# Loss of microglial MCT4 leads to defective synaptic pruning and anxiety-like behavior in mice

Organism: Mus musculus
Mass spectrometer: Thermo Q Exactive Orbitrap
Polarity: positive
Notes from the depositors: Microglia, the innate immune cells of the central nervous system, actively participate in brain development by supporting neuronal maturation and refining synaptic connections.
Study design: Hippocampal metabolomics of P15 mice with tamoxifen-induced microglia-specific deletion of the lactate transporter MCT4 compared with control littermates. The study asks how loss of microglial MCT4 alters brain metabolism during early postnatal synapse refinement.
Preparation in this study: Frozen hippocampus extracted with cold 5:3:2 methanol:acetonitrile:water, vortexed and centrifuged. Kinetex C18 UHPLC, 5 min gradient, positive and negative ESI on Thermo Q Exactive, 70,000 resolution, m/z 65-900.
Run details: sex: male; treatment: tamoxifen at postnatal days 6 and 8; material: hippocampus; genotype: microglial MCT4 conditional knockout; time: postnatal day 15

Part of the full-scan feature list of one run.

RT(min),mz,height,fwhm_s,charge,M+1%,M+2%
0.66,427.095,5.8e5,3,-,-,-
0.66,108.011,5.8e5,2,-,-,-
0.66,420.072,5.7e5,2,-,-,-
0.66,214.051,5.3e5,3,-,-,-
0.66,400.028,5.0e5,2,-,-,-
0.66,680.039,4.9e5,1,-,-,-
0.66,436.036,4.8e5,2,-,-,-
0.66,279.048,4.4e5,2,-,-,-
0.66,545.142,3.6e5,2,-,-,-
0.66,789.081,3.5e5,1,-,-,-
0.66,127.019,2.7e5,3,-,-,-
0.67,295.057,5.3e5,2,-,-,-
0.67,452.008,5.0e5,2,-,-,-
0.67,326.994,4.8e5,2,-,-,-
0.67,408.090,3.9e5,2,-,-,-
0.67,125.000,3.9e5,2,-,-,-
0.67,207.998,3.6e5,3,-,-,-
0.67,447.067,2.2e5,3,-,-,-
0.67,123.515,5.8e5,2,-,-,-
0.67,449.073,3.1e5,1,-,-,-
0.67,235.092,3.0e5,2,-,-,-
0.67,311.022,2.9e5,2,-,-,-
0.67,121.012,2.7e5,4,-,-,-
0.67,218.973,2.0e5,3,-,-,-
0.68,144.066,7.0e5,1,-,-,-
0.68,167.049,4.9e5,3,-,-,-
0.68,332.095,7.6e5,2,-,-,-
0.68,102.066,6.7e5,1,-,-,-
0.68,274.092,5.0e5,3,-,-,-
0.68,298.993,4.9e5,2,-,-,-
0.68,121.072,4.8e5,1,-,-,-
0.69,325.043,4.8e5,6,-,-,-
0.69,496.108,4.8e5,1,-,-,-
0.69,134.027,4.1e5,1,-,-,-
0.69,148.067,3.6e5,2,-,-,-
0.69,242.087,3.4e5,2,-,-,-
0.69,231.098,3.4e5,1,-,-,-
0.69,97.076,2.7e5,1,-,-,-
0.69,144.028,2.1e5,5,-,-,-
0.70,313.012,7.4e5,4,-,-,-
0.70,233.113,7.2e5,1,-,-,-
0.70,163.054,6.9e5,1,-,-,-
0.70,217.130,6.9e5,1,-,-,-
0.70,400.157,6.8e5,2,-,-,-
0.70,199.021,6.7e5,2,-,-,-
0.70,148.097,6.5e5,2,-,-,-
0.70,265.086,6.2e5,1,-,-,-
0.70,119.036,6.1e5,2,-,-,-
0.70,76.021,5.8e5,1,-,-,-
0.70,282.120,5.6e5,1,-,-,-
0.70,196.013,5.5e5,1,-,-,-
0.70,224.128,5.4e5,2,-,-,-
0.70,474.069,5.3e5,1,-,-,-
0.70,387.010,5.3e5,2,-,-,-
0.70,187.108,4.9e5,1,-,-,-
0.70,245.161,4.8e5,1,-,-,-
0.70,193.068,4.5e5,1,-,-,-
0.70,189.087,4.4e5,2,-,-,-
0.70,173.042,4.4e5,3,-,-,-
0.70,415.157,4.3e5,1,-,-,-
0.70,148.043,4.2e5,1,-,-,-
0.70,449.110,4.0e5,1,-,-,-
0.70,124.052,4.0e5,1,-,-,-
0.70,245.113,3.5e5,1,-,-,-
0.70,487.025,3.4e5,1,-,-,-
0.70,166.073,3.4e5,1,-,-,-
0.70,490.073,3.1e5,1,-,-,-
0.70,77.021,3.1e5,1,-,-,-
0.70,162.022,3.0e5,2,-,-,-
0.70,113.107,3.0e5,1,-,-,-
0.70,354.989,2.7e5,3,-,-,-
0.70,459.987,2.6e5,2,-,-,-
0.70,174.088,2.6e5,1,-,-,-
0.70,290.134,2.5e5,1,-,-,-
0.70,203.139,2.5e5,1,-,-,-
0.70,496.051,2.2e5,2,-,-,-
0.70,362.011,2.1e5,4,-,-,-
0.70,113.023,2.1e5,2,-,-,-
0.70,267.059,2.0e5,1,-,-,-
0.70,219.098,2.0e5,2,-,-,-
0.70,76.020,1.9e5,2,-,-,-
0.70,144.102,1.8e5,2,-,-,-
0.70,236.977,1.5e5,2,-,-,-
0.70,119.049,7.2e5,1,-,-,-
0.70,147.044,6.9e5,1,-,-,-
0.70,233.059,6.7e5,1,-,-,-
0.70,305.098,6.1e5,2,-,-,-
0.70,195.521,5.6e5,3,-,-,-
0.70,245.077,5.3e5,2,-,-,-
0.70,177.523,5.2e5,4,-,-,-
0.70,104.053,5.0e5,1,-,-,-
0.70,175.002,4.9e5,2,-,-,-
0.70,85.028,4.6e5,2,-,-,-
0.70,135.049,4.3e5,3,-,-,-
0.70,137.516,4.2e5,2,-,-,-
0.70,405.023,4.1e5,3,-,-,-
0.70,390.034,2.8e5,3,-,-,-
0.70,256.103,2.6e5,2,-,-,-
0.70,261.539,2.4e5,2,-,-,-
0.70,208.133,2.4e5,1,-,-,-
0.70,327.080,2.2e5,4,-,-,-
0.70,521.086,2.1e5,1,-,-,-
0.70,211.069,1.7e5,2,-,-,-
0.70,215.139,1.7e5,2,-,-,-
0.70,133.927,1.5e5,4,-,-,-
0.71,110.522,6.8e5,2,-,-,-
0.71,157.010,5.4e5,5,-,-,-
0.71,166.015,2.7e5,2,-,-,-
0.71,190.071,2.0e5,3,-,-,-
0.71,155.974,1.4e5,28,-,-,-
0.71,113.000,3.4e5,4,-,-,-
0.71,389.050,2.6e5,3,-,-,-
0.71,369.962,2.2e5,5,-,-,-
0.71,90.008,1.7e5,3,-,-,-
0.71,243.074,1.2e5,5,-,-,-
0.72,153.139,7.5e5,3,-,-,-
0.72,235.993,3.6e5,3,-,-,-
0.72,260.992,3.2e5,4,-,-,-
0.72,367.150,2.1e5,3,-,-,-
0.72,149.526,1.2e5,4,-,-,-
0.72,80.948,9.7e4,3,-,-,-
0.72,252.944,8.0e4,7,-,-,-
0.73,253.008,3.3e5,5,-,-,-
0.73,243.026,2.6e5,4,-,-,-
0.73,163.956,2.0e5,3,-,-,-
0.73,170.961,2.0e5,4,-,-,-
0.73,95.031,1.5e5,8,-,-,-
0.73,312.963,1.2e5,6,-,-,-
0.73,270.933,1.2e5,3,-,-,-
0.73,237.956,1.0e5,4,-,-,-
0.73,301.996,1.0e5,4,-,-,-
0.73,302.018,9.5e4,2,-,-,-
0.73,141.091,9.2e4,65,-,-,-
0.73,283.019,6.9e5,5,-,-,-
0.73,199.041,6.3e5,4,-,-,-
0.73,265.951,4.3e5,4,-,-,-
0.73,261.037,2.8e5,6,-,-,-
0.73,229.907,2.6e5,3,-,-,-
0.73,234.539,2.3e5,4,-,-,-
0.73,349.934,1.4e5,3,-,-,-
0.73,110.016,1.3e5,4,-,-,-
0.73,109.029,1.2e5,5,-,-,-
0.73,156.984,1.1e5,4,-,-,-
0.73,177.499,1.1e5,5,-,-,-
0.73,140.522,1.0e5,3,-,-,-
0.73,107.070,9.9e4,69,-,-,-
0.73,229.032,8.5e4,2,-,-,-
0.74,220.019,7.5e5,3,-,-,-
0.74,134.040,6.7e5,5,-,-,-
0.74,213.983,5.8e5,3,-,-,-
0.74,327.952,5.0e5,5,-,-,-
0.74,106.539,3.7e5,7,-,-,-
0.74,112.007,3.3e5,5,-,-,-
0.74,225.956,3.1e5,5,-,-,-
0.74,225.016,3.0e5,6,-,-,-
0.74,368.978,2.8e5,4,-,-,-
0.74,284.134,2.6e5,3,-,-,-
0.74,311.979,2.4e5,5,-,-,-
0.74,97.969,2.2e5,8,-,-,-
0.74,168.017,2.2e5,5,-,-,-
0.74,353.006,2.1e5,4,-,-,-
0.74,193.029,2.0e5,4,-,-,-
0.74,106.023,2.0e5,2,-,-,-
0.74,131.011,1.8e5,4,-,-,-
0.74,215.980,1.8e5,3,-,-,-
0.74,221.004,1.7e5,4,-,-,-
0.74,120.966,1.4e5,6,-,-,-
0.74,75.064,1.3e5,6,-,-,-
0.74,296.056,1.2e5,4,-,-,-
0.74,151.039,1.1e5,3,-,-,-
0.74,118.979,1.1e5,4,-,-,-
0.74,170.009,1.0e5,4,-,-,-
0.74,128.980,9.7e4,5,-,-,-
0.74,98.036,9.3e4,5,-,-,-
0.74,223.964,1.6e5,7,-,-,-
0.74,202.029,1.4e5,9,-,-,-
0.74,192.987,1.1e5,5,-,-,-
0.74,425.929,8.9e4,7,-,-,-
0.74,93.034,7.6e4,3,-,-,-
0.74,212.043,7.6e4,7,-,-,-
0.75,88.076,6.6e5,9,-,-,-
0.75,126.537,4.8e5,9,-,-,-
0.75,130.509,4.6e5,5,-,-,-
0.75,142.948,3.8e5,6,-,-,-
0.75,239.936,2.2e5,17,-,-,-
0.75,176.499,9.7e4,8,-,-,-
0.75,173.985,7.1e5,6,-,-,-
0.75,291.907,4.5e5,5,-,-,-
0.75,158.013,3.3e5,5,-,-,-
0.75,160.006,2.7e5,4,-,-,-
0.75,130.018,2.6e5,5,-,-,-
0.75,209.984,2.1e5,4,-,-,-
0.75,332.933,2.1e5,3,-,-,-
0.75,171.006,2.1e5,5,-,-,-
0.75,216.018,2.0e5,10,-,-,-
0.75,153.034,1.9e5,4,-,-,-
0.75,232.961,1.9e5,7,-,-,-
0.75,275.934,1.8e5,6,-,-,-
0.75,162.034,1.6e5,4,-,-,-
0.75,140.996,1.5e5,6,-,-,-
